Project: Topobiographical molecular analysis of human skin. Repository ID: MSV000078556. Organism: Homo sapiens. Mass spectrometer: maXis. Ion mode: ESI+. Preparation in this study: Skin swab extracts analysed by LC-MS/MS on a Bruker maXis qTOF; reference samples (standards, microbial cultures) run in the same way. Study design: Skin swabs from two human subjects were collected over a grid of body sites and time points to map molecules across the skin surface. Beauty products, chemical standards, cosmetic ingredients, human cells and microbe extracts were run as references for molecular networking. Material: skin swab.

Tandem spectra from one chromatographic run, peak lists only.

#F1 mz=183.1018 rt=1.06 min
ABUNDANT [40-100%]: 183.099
LESS ABUNDANT [10-40%]: 97.969 141.959
LOW ABUNDANCE [0-10%]: 98.963 112.092 113.058 122.036 122.058 125.069 141.055 143.960 143.993 145.927 149.064 150.826 154.121 159.968 163.945 165.089 166.958 181.059 181.081

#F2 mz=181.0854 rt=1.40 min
ABUNDANT [40-100%]: 97.967 123.079 141.959 181.084
LESS ABUNDANT [10-40%]: 95.973 100.984 117.093 119.046 121.028 123.119 125.059 133.033 159.967 161.056 165.044 165.090 170.990

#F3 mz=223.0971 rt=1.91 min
ABUNDANT [40-100%]: 223.094
LOW ABUNDANCE [0-10%]: 118.927 119.050 121.105 129.019 133.065 135.008 139.038 141.962 148.992 149.042 155.975 158.926 180.036 181.083 182.958 182.992 188.152 205.083 207.030 207.059 207.177 209.012 220.942

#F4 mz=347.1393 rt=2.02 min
ABUNDANT [40-100%]: 185.081
LESS ABUNDANT [10-40%]: 123.042 125.061 153.055 154.061 171.098 186.084 193.050
LOW ABUNDANCE [0-10%]: 95.013 99.039 110.035 111.037 114.984 127.040 131.948 138.128 139.039 155.067 170.057 174.893 181.086 218.032 218.969 249.023 268.095 269.030 307.134 327.229

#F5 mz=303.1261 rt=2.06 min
ABUNDANT [40-100%]: 137.060
LESS ABUNDANT [10-40%]: 122.035 151.039 153.074
LOW ABUNDANCE [0-10%]: 99.041 118.078 124.043 128.077 138.065 147.046 149.054 152.065 155.090 165.998 169.019 169.089 178.979 181.069 208.050 235.053 243.094 244.050 261.065 261.180 265.105 273.116 286.278 301.137

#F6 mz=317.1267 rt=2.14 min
ABUNDANT [40-100%]: 171.098
LESS ABUNDANT [10-40%]: 105.034 149.060 194.060 197.080 209.080 227.093
LOW ABUNDANCE [0-10%]: 127.071 131.048 141.055 146.038 153.052 163.000 167.035 170.059 172.102 181.051 185.083 199.096 219.096 223.096 228.099 235.102 251.093 263.094 264.025 264.100 299.055

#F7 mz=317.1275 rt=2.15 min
ABUNDANT [40-100%]: 171.100
LESS ABUNDANT [10-40%]: 209.081 227.093 263.091 281.103
LOW ABUNDANCE [0-10%]: 101.058 109.030 109.064 145.066 148.046 149.059 156.092 170.060 172.104 182.056 182.104 183.084 185.082 194.057 196.083 197.079 210.085 219.099 221.080 235.097 236.064 251.095 259.109

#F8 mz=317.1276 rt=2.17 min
ABUNDANT [40-100%]: 171.100 194.056 197.081 209.081 263.092 281.102
LESS ABUNDANT [10-40%]: 102.092 119.050 121.065 127.039 149.059 153.051 167.072 177.098 179.033 182.062 185.077 195.062 208.070 221.080 223.056 227.091 236.061 239.100 251.093 253.105 264.096 268.066

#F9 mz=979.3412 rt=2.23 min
ABUNDANT [40-100%]: 501.158
LESS ABUNDANT [10-40%]: 186.083 498.149 502.158
LOW ABUNDANCE [0-10%]: 132.113 151.040 153.054 154.064 172.033 179.037 185.083 227.087 241.043 266.035 284.049 290.976 318.130 401.969 427.087 473.098 486.133 501.240 503.164 504.167 591.655 737.715 738.763 795.185

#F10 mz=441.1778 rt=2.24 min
ABUNDANT [40-100%]: 441.172
LESS ABUNDANT [10-40%]: 334.138
LOW ABUNDANCE [0-10%]: 95.025 129.091 158.003 159.079 159.983 180.079 191.068 197.112 223.057 225.072 225.108 227.127 235.028 252.119 255.119 257.046 259.045 263.132 266.087 291.081 311.045 369.096 371.204 406.158 420.302 439.418

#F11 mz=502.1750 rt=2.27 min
ABUNDANT [40-100%]: 215.997 217.985 219.040 220.210 242.041 251.124 255.115 265.096 291.085 369.799 443.148 468.125

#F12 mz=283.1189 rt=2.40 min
ABUNDANT [40-100%]: 91.053 92.048 137.097 153.052 168.082 179.146 193.088 195.099 241.105 241.139 241.188 265.142 277.023 281.078 281.138
LESS ABUNDANT [10-40%]: 98.976 110.041 127.084 139.109 150.068 171.177 181.161 194.089 205.127 248.136 259.029 259.103 273.132

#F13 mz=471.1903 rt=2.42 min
ABUNDANT [40-100%]: 471.185
LESS ABUNDANT [10-40%]: 152.040 219.072 283.151 287.059 311.189
LOW ABUNDANCE [0-10%]: 138.060 173.036 183.077 184.070 203.034 204.066 247.047 250.031 271.151 272.068 284.152 319.137 339.166 352.220 364.139 367.177 373.190 425.162 455.159 469.170

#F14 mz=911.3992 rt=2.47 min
ABUNDANT [40-100%]: 467.190
LESS ABUNDANT [10-40%]: 446.216 468.197
LOW ABUNDANCE [0-10%]: 179.106 215.060 229.123 247.063 265.142 266.150 294.838 344.096 349.141 355.080 396.139 445.204 449.179 466.878 469.195 471.201 492.118 512.025 579.183 669.690 905.213

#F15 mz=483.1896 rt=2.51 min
ABUNDANT [40-100%]: 483.185
LESS ABUNDANT [10-40%]: 137.058 315.118
LOW ABUNDANCE [0-10%]: 133.047 144.055 145.059 155.068 173.971 174.081 226.781 238.040 239.155 240.120 267.153 271.000 271.100 296.041 309.116 323.154 325.204 331.103 365.210 374.201 383.076 480.234 481.276

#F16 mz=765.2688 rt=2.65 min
ABUNDANT [40-100%]: 162.075 181.049 190.091 197.084 217.050 235.100 239.041 245.104 255.127 265.107 266.113 281.104 303.112 339.120 364.211 398.084 407.220 445.168 512.673 534.182 601.187 604.212 610.626 617.118 627.693 677.916 682.739 762.770

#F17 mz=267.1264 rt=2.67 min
ABUNDANT [40-100%]: 249.113
LESS ABUNDANT [10-40%]: 250.116
LOW ABUNDANCE [0-10%]: 115.055 116.060 117.069 128.062 129.069 141.069 145.063 157.064 159.080 161.060 171.046 187.073 189.089 191.073 204.077 219.102 221.114 231.100 237.110 251.116 265.142

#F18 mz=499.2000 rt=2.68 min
ABUNDANT [40-100%]: 499.193
LESS ABUNDANT [10-40%]: 153.020 192.083 202.063 252.126 285.116 303.124 304.120
LOW ABUNDANCE [0-10%]: 116.065 137.062 152.047 153.056 165.055 171.031 181.045 185.085 205.087 207.105 218.123 227.057 237.066 241.127 267.163 308.145 321.133 339.141 496.675 497.690

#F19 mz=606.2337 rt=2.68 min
ABUNDANT [40-100%]: 114.103 161.069 167.082 168.072 169.043 187.090 205.090 244.081 267.118 267.162 295.115 297.148 307.155 319.105 323.145 327.142 337.106 355.203 379.086 422.273 435.103 437.088 504.183 510.672 547.163 556.110 561.152 587.542

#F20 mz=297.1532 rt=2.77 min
ABUNDANT [40-100%]: 279.137
LESS ABUNDANT [10-40%]: 190.079 199.079 211.074 218.068 223.079 223.113 237.092 238.095 239.100 251.108 251.144 257.247 261.129 262.136 275.258 280.138 281.142 295.153 297.151
LOW ABUNDANCE [0-10%]: 117.093 121.103 165.090 201.197 221.099 226.086 235.102 282.192

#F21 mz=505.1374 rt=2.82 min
ABUNDANT [40-100%]: 505.132
LOW ABUNDANCE [0-10%]: 133.102 134.099 137.095 168.999 178.054 181.052 185.016 191.141 200.062 209.152 211.098 225.109 231.056 241.986 251.128 263.115 277.142 295.101 319.109 345.110 417.097 426.122 434.117 475.215 494.162 502.114 502.149

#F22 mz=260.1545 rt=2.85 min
ABUNDANT [40-100%]: 160.058 161.065 227.126 245.139
LESS ABUNDANT [10-40%]: 91.051 118.039 119.032 120.057 121.059 125.094 153.091 163.111 171.103 180.116 188.056 189.116 191.073 209.150 221.063 225.119 225.158 228.142 230.114 258.250

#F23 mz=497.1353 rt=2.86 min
ABUNDANT [40-100%]: 181.050
LESS ABUNDANT [10-40%]: 182.054 199.060 343.100
LOW ABUNDANCE [0-10%]: 109.026 110.037 121.030 125.055 131.034 138.031 140.049 153.054 166.027 167.070 200.063 267.163 280.079 285.074 297.152 303.087 325.088 327.071 337.102 342.192 344.105 347.107 371.111 495.182

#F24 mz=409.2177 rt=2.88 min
ABUNDANT [40-100%]: 247.085 265.097
LESS ABUNDANT [10-40%]: 113.027 129.021 131.036 175.068 248.089 249.121 363.207
LOW ABUNDANCE [0-10%]: 111.013 131.089 145.112 147.030 149.047 163.106 167.061 185.114 193.080 209.116 211.087 249.098 255.051 255.080 301.070 320.147 364.209 374.990

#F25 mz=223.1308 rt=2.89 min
ABUNDANT [40-100%]: 163.133 223.127
LESS ABUNDANT [10-40%]: 101.060 107.068 164.135 214.121 221.116
LOW ABUNDANCE [0-10%]: 108.075 109.075 119.094 125.015 131.039 143.108 149.093 151.080 153.059 159.114 160.069 167.100 175.061 181.059 186.096 193.085 205.094 207.177 211.098 217.079 219.090

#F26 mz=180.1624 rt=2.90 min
ABUNDANT [40-100%]: 107.069 154.074 163.133
LESS ABUNDANT [10-40%]: 119.054 126.042 163.028 164.135 175.065
LOW ABUNDANCE [0-10%]: 97.016 98.976 101.096 102.100 103.024 108.073 109.050 110.051 111.008 113.033 125.039 128.058 129.022 141.067 145.018 145.122 157.059 163.089 164.027 169.094

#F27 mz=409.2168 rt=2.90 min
ABUNDANT [40-100%]: 247.085
LESS ABUNDANT [10-40%]: 113.027 129.021 157.055 249.103 265.095 363.211
LOW ABUNDANCE [0-10%]: 123.093 147.039 153.088 175.069 189.157 194.086 201.072 211.087 219.095 237.105 244.084 248.087 256.106 267.090 279.104 280.105 297.154 299.055 328.154 331.135 375.178

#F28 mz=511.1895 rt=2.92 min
ABUNDANT [40-100%]: 181.050 267.157
LESS ABUNDANT [10-40%]: 259.103 268.162 325.092 343.102
LOW ABUNDANCE [0-10%]: 97.063 119.052 140.046 142.051 171.071 178.782 182.053 185.067 186.048 189.092 189.114 199.061 213.131 225.024 235.097 250.150 265.139 278.116 283.081 317.135 344.108 509.249

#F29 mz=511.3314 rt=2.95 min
ABUNDANT [40-100%]: 267.157
LESS ABUNDANT [10-40%]: 181.048 268.161
LOW ABUNDANCE [0-10%]: 110.074 110.107 119.046 153.057 199.059 207.069 209.049 210.057 217.058 247.115 249.150 252.160 253.140 269.161 271.095 283.068 299.059 301.111 325.096 343.105 351.182 411.088 428.152 481.179 489.695

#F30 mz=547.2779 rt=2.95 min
ABUNDANT [40-100%]: 285.131
LESS ABUNDANT [10-40%]: 245.067 267.156 286.133 305.131 545.264
LOW ABUNDANCE [0-10%]: 168.108 179.002 185.116 194.070 205.030 209.052 227.057 235.098 249.107 252.075 257.096 268.163 282.118 300.081 301.093 325.200 326.147 365.191 407.886 419.150 481.001 487.344
